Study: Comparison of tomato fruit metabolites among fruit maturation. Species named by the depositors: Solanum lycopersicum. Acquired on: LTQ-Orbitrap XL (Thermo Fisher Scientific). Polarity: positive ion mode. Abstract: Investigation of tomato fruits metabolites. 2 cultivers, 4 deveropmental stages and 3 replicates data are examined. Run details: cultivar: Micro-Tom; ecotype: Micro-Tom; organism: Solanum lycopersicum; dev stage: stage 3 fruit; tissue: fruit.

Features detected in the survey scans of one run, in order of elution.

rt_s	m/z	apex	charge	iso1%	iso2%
1777	226.180	3.0e5	1	14	-
1788	158.003	1.9e5	-	-	-
1799	195.088	2.4e5	-	-	-
1803	602.310	6.9e4	1	25	-
1806	155.107	5.4e4	-	-	-
1808	834.176	5.4e4	1	26	-
1810	834.376	6.4e4	-	-	-
1810	1042.468	5.4e4	2	89	-
1812	235.176	5.8e4	-	-	-
1812	1042.719	5.8e4	-	-	-
1812	834.576	5.3e4	-	-	-
1812	834.777	4.7e4	-	-	-
1816	739.426	4.8e4	1	49	-
1823	235.186	4.6e4	-	-	-
1829	235.175	5.0e4	-	-	-
1832	1118.723	2.0e5	-	-	-
1832	195.088	2.0e5	-	-	-
1832	1120.729	4.8e4	-	-	-
1856	474.158	1.3e5	1	20	-
1862	294.264	4.8e4	-	-	-
1864	266.233	1.1e5	1	13	-
1864	235.185	4.5e4	-	-	-
1866	173.154	7.6e4	1	12	-
1873	661.287	9.7e4	1	41	-
1873	645.292	6.8e4	1	36	-
1875	195.088	2.4e5	-	-	-
1886	886.428	8.4e4	1	31	-
1888	474.158	2.4e5	1	25	-
1888	1133.751	4.7e4	-	-	-
1888	353.138	4.1e4	-	-	-
1891	121.499	2.2e5	-	-	-
1891	327.359	4.2e4	-	-	-
1894	874.992	9.5e4	-	-	-
1894	882.180	7.0e4	1	58	-
1894	834.407	6.9e4	2	85	-
1894	327.370	6.2e4	-	-	-
1894	1106.215	6.2e4	-	-	-
1894	885.975	6.1e4	-	-	-
1894	1099.727	4.2e4	-	-	-
1895	885.174	7.0e4	-	-	-
1895	189.740	5.9e4	-	-	-
1895	189.735	5.2e4	-	-	-
1895	578.145	5.1e4	-	-	-
1895	1105.965	4.4e4	-	-	-
1897	121.555	3.5e5	-	-	-
1897	1456.646	1.8e5	3	267	-
1897	1106.466	1.4e5	2	87	-
1897	885.575	9.3e4	1	18	-
1897	1102.473	5.9e4	2	103	-
1897	874.390	4.9e4	-	-	-
1897	309.988	4.4e4	-	-	-
1897	604.326	4.3e4	-	-	-
1897	879.983	4.1e4	-	-	-
1898	121.416	2.5e5	-	-	-
1898	121.582	1.3e5	-	-	-
1898	882.581	1.2e5	1	36	-
1898	1104.228	1.1e5	2	72	-
1898	874.591	1.0e5	1	46	-
1898	882.381	1.0e5	1	47	-
1898	885.375	7.3e4	1	51	-
1898	382.029	7.3e4	-	-	-
1898	1098.977	6.6e4	2	95	-
1898	198.860	5.9e4	-	-	-
1898	1093.697	5.1e4	-	-	-
1898	578.109	5.0e4	-	-	-
1898	578.079	4.8e4	-	-	-
1898	879.383	4.7e4	-	-	-
1898	198.854	4.4e4	-	-	-
1898	1103.723	4.3e4	-	-	-
1898	198.097	4.3e4	-	-	-
1898	577.942	4.2e4	-	-	-
1900	195.088	2.4e5	-	-	-
1900	818.412	2.2e5	1	47	-
1900	885.775	1.6e5	-	-	-
1900	874.791	1.5e5	-	-	-
1900	1106.716	1.1e5	2	79	-
1900	1093.526	9.5e4	-	-	-
1900	327.375	9.4e4	-	-	-
1900	879.784	7.6e4	-	-	-
1900	1103.977	6.8e4	2	98	-
1900	577.953	5.7e4	-	-	-
1900	879.584	5.7e4	-	-	-
1900	1098.729	5.7e4	2	133	-
1900	577.965	5.1e4	-	-	-
1900	189.731	4.7e4	-	-	-
1900	1459.314	4.7e4	-	-	-
1901	1093.561	4.3e4	-	-	-
1903	875.192	9.8e4	-	-	-
1903	1135.764	8.7e4	2	88	-
1903	886.176	7.1e4	-	-	-
1903	882.781	5.6e4	1	87	-
1903	223.064	5.0e4	-	-	-
1903	1104.978	4.7e4	-	-	-
1903	879.184	4.5e4	-	-	-
1904	1103.224	5.8e4	-	-	-
1904	1092.943	4.2e4	2	107	-
1906	235.185	6.1e4	-	-	-
1907	1135.513	5.7e4	2	170	-
1909	722.360	6.4e4	1	34	-
1915	886.195	5.3e4	-	-	-
